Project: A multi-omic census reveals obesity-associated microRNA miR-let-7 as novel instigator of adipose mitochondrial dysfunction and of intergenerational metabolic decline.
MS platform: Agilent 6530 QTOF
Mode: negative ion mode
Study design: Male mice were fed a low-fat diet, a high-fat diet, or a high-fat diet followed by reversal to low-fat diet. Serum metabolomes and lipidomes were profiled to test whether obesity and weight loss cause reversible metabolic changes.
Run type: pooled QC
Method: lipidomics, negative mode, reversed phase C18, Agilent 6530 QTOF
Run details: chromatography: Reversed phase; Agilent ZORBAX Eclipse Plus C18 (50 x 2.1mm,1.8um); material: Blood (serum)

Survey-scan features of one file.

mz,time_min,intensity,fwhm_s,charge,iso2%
551.035,4.80,2.8e3,6,-,-
855.539,4.80,2.7e3,5,-,-
176.060,4.80,2.3e3,6,-,-
627.020,4.80,2.2e3,8,-,-
186.043,4.80,2.0e3,7,-,-
210.044,4.80,2.0e3,5,-,-
339.202,4.80,2.0e3,6,-,-
335.224,4.80,2.0e3,39,-,-
363.329,4.80,1.9e3,7,-,-
529.292,4.80,1.9e3,7,-,-
621.003,4.80,1.8e3,7,-,-
762.508,4.80,1.8e3,3,-,-
169.018,4.80,1.8e3,6,-,-
417.039,4.80,1.7e3,6,-,-
579.410,4.80,1.6e3,24,-,-
220.086,4.80,1.6e3,11,-,-
884.562,4.80,1.6e3,6,-,-
539.376,4.80,1.6e3,7,-,-
792.539,4.80,1.6e3,6,-,-
431.179,4.80,1.6e3,6,-,-
449.004,4.80,1.6e3,9,-,-
180.977,4.80,1.5e3,13,-,-
467.313,4.80,1.3e3,9,-,-
493.376,4.80,1.3e3,5,-,-
533.381,4.80,1.3e3,6,-,-
386.133,4.80,1.3e3,4,-,-
633.036,4.80,1.2e3,7,-,-
913.719,4.80,1.2e3,4,-,-
869.582,4.80,1.2e3,5,-,-
100.044,4.80,1.1e3,4,-,-
197.967,4.80,3.3e3,9,-,-
325.187,4.80,3.3e3,7,1,-
373.015,4.80,3.3e3,10,-,-
557.459,4.80,2.7e3,21,-,-
539.001,4.80,2.7e3,6,-,-
209.009,4.80,2.6e3,10,-,-
430.160,4.80,2.6e3,19,-,-
160.065,4.80,2.5e3,7,-,-
297.089,4.80,2.4e3,10,-,-
378.103,4.80,2.4e3,4,-,-
447.039,4.80,1.9e3,5,-,-
466.313,4.80,1.8e3,14,-,-
475.216,4.80,1.7e3,24,-,-
446.374,4.80,1.5e3,9,-,-
321.011,4.80,1.4e3,6,-,-
337.307,4.80,1.4e3,9,-,-
110.979,4.80,1.3e3,2,-,-
417.334,4.80,1.3e3,6,-,-
403.208,4.80,1.3e3,2,-,-
464.140,4.80,1.2e3,7,-,-
338.227,4.80,1.2e3,7,-,-
285.183,4.80,1.2e3,13,-,-
261.065,4.80,1.1e3,4,-,-
407.314,4.80,1.1e3,6,-,-
482.154,4.81,3.3e3,7,-,-
456.999,4.81,2.9e3,6,-,-
764.570,4.81,2.4e3,2,-,-
382.139,4.81,2.0e3,7,-,-
502.380,4.81,1.9e3,5,-,-
558.461,4.81,1.6e3,20,-,-
253.144,4.81,1.5e3,8,-,-
455.015,4.81,1.5e3,7,-,-
219.012,4.81,1.4e3,5,-,-
321.215,4.81,1.4e3,5,-,-
269.132,4.81,1.4e3,5,-,-
240.982,4.81,1.3e3,12,-,-
1440.856,4.81,1.2e3,5,1,-
187.027,4.81,1.1e3,8,-,-
269.094,4.82,2.3e3,16,-,-
195.997,4.82,1.9e3,9,-,-
795.536,4.82,1.7e3,7,-,-
305.167,4.82,1.5e3,2,-,-
821.546,4.82,1.2e3,5,-,-
381.374,4.82,1.1e3,10,-,-
473.281,4.82,1.1e3,8,-,-
797.536,4.83,2.6e3,4,-,-
1051.570,4.83,1.4e3,4,-,-
169.066,4.83,1.3e3,4,-,-
202.037,4.84,1.6e3,4,-,-
267.235,4.84,1.2e3,26,-,-
249.157,4.84,1.1e3,13,-,-
511.358,4.84,1.1e3,6,-,-
798.550,4.85,1.2e3,7,-,-
672.523,4.85,1.2e3,5,-,-
297.251,4.85,1.2e3,3,-,-
1002.567,4.85,1.6e3,13,1,-
850.563,4.86,1.9e3,11,1,-
221.004,4.87,1.4e3,2,-,-
157.125,4.87,1.2e3,18,-,-
794.540,4.87,1.2e3,3,-,-
138.025,4.87,1.2e3,22,-,-
280.239,4.87,1.1e3,8,-,-
197.052,4.88,1.7e3,2,-,-
817.563,4.88,1.6e3,6,-,-
844.558,4.88,1.2e3,13,-,-
431.185,4.88,1.1e3,10,-,-
227.205,4.89,2.2e3,43,-,-
954.567,4.89,2.1e3,9,1,-
827.566,4.89,1.7e3,8,-,-
212.105,4.89,1.2e3,9,-,-
